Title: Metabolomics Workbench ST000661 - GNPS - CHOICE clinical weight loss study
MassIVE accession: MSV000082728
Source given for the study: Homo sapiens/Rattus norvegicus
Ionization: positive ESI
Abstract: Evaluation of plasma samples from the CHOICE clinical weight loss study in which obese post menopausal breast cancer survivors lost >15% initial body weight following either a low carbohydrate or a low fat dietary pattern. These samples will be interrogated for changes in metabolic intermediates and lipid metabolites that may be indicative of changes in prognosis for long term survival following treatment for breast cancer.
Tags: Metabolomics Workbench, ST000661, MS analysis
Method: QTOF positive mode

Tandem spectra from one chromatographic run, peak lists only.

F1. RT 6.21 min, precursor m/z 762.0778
strong (>30%): 184.074 185.077
medium (5-30%): 186.078 125.000 187.080
weak (<5%): 759.166

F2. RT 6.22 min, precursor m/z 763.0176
strong (>30%): 184.074 186.078 185.077
medium (5-30%): 760.174 187.083
weak (<5%): 125.000

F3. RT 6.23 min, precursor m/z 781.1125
strong (>30%): 597.486 721.474 184.072 575.506
medium (5-30%): 146.981 597.523
weak (<5%): 86.100

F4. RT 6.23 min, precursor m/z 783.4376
strong (>30%): 184.074
medium (5-30%): 185.077
weak (<5%): 125.000 781.093

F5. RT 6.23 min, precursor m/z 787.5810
strong (>30%): 787.589
medium (5-30%): 184.073 186.079 185.077
weak (<5%): 645.469

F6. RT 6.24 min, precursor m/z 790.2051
strong (>30%): 502.325 526.327 478.321 479.326 503.337
medium (5-30%): 526.351 787.532 787.580 527.326 661.955 661.919 576.491 313.267 184.074 575.494
weak (<5%): 599.510 478.347 443.254

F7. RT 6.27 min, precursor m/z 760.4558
strong (>30%): 184.075
medium (5-30%): 185.077 186.079 758.166
weak (<5%): 125.001

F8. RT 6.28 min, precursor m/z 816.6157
strong (>30%): 758.565
medium (5-30%): 184.074

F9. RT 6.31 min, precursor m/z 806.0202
strong (>30%): 184.073 785.586 784.578 746.483 747.572
medium (5-30%): 622.483 781.556 786.589 780.554 623.485 747.480 747.500 185.075
weak (<5%): 86.111 759.583 621.472 146.976 785.635

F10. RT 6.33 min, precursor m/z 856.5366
strong (>30%): 856.540
medium (5-30%): 184.074 808.587 797.504
weak (<5%): 673.518 796.516 600.304 125.001 526.330 541.210 575.505 806.568 796.546 478.329 830.556 839.597 522.357 673.491 504.345 185.160 166.068 502.326 808.625 146.983 821.591 651.538 647.499 806.543

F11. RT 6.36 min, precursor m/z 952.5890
strong (>30%): 758.568
medium (5-30%): 952.597 184.073

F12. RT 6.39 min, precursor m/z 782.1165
strong (>30%): 184.075 579.527
medium (5-30%): 579.554 184.095
weak (<5%): 125.001

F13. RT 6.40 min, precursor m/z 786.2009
strong (>30%): 184.073
medium (5-30%): 185.076 125.001
weak (<5%): 783.088 784.583

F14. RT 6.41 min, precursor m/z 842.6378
strong (>30%): 784.583
medium (5-30%): 184.073 842.631

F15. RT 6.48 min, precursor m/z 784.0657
strong (>30%): 184.074
medium (5-30%): 185.073
weak (<5%): 782.108 125.001

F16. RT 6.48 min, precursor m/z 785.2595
strong (>30%): 184.074
medium (5-30%): 125.001 185.076

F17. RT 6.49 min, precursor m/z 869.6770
strong (>30%): 869.670 811.602
medium (5-30%): 184.074 798.598 810.598
weak (<5%): 86.099 796.573 686.514 198.086

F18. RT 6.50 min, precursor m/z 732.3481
strong (>30%): 184.074
medium (5-30%): 185.076
weak (<5%): 125.000 713.592

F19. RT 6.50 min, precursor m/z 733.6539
strong (>30%): 184.074 185.077
medium (5-30%): 186.078
weak (<5%): 715.601 125.001

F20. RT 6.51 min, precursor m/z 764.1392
strong (>30%): 184.075 579.532
medium (5-30%): 502.331 601.523 742.586 125.001 742.561
weak (<5%): 577.708

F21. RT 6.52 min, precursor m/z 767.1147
strong (>30%): 184.073
medium (5-30%): 625.518
weak (<5%): 125.001 526.330

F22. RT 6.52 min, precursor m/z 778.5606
strong (>30%): 637.518
medium (5-30%): 579.533 184.074
weak (<5%): 593.544

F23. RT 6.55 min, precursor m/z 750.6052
strong (>30%): 386.277 387.280 385.274 365.263 609.516
medium (5-30%): 364.259 366.268 732.514 184.071 510.289 159.117 607.495
weak (<5%): 280.272 608.515 117.071 509.284 279.268 266.283

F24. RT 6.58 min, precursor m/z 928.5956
strong (>30%): 734.568
medium (5-30%): 184.073 928.592 810.598

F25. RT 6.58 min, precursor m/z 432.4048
strong (>30%): 165.091 166.095
medium (5-30%): 137.096
weak (<5%): 125.134 111.120

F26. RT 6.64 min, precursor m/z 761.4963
strong (>30%): 184.074 185.076
medium (5-30%): 759.171 125.001

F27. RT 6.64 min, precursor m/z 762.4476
strong (>30%): 184.074
medium (5-30%): 185.077 186.078 125.000
weak (<5%): 760.169

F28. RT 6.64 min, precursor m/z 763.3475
strong (>30%): 184.074 185.077
medium (5-30%): 186.078 125.000

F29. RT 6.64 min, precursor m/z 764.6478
strong (>30%): 579.534 184.073
medium (5-30%): 186.077 185.077
weak (<5%): 187.080

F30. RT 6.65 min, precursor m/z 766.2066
strong (>30%): 579.534 184.075 625.516 580.547 764.611 579.567 580.531 185.080 186.075
medium (5-30%): 187.079 186.091
weak (<5%): 125.010
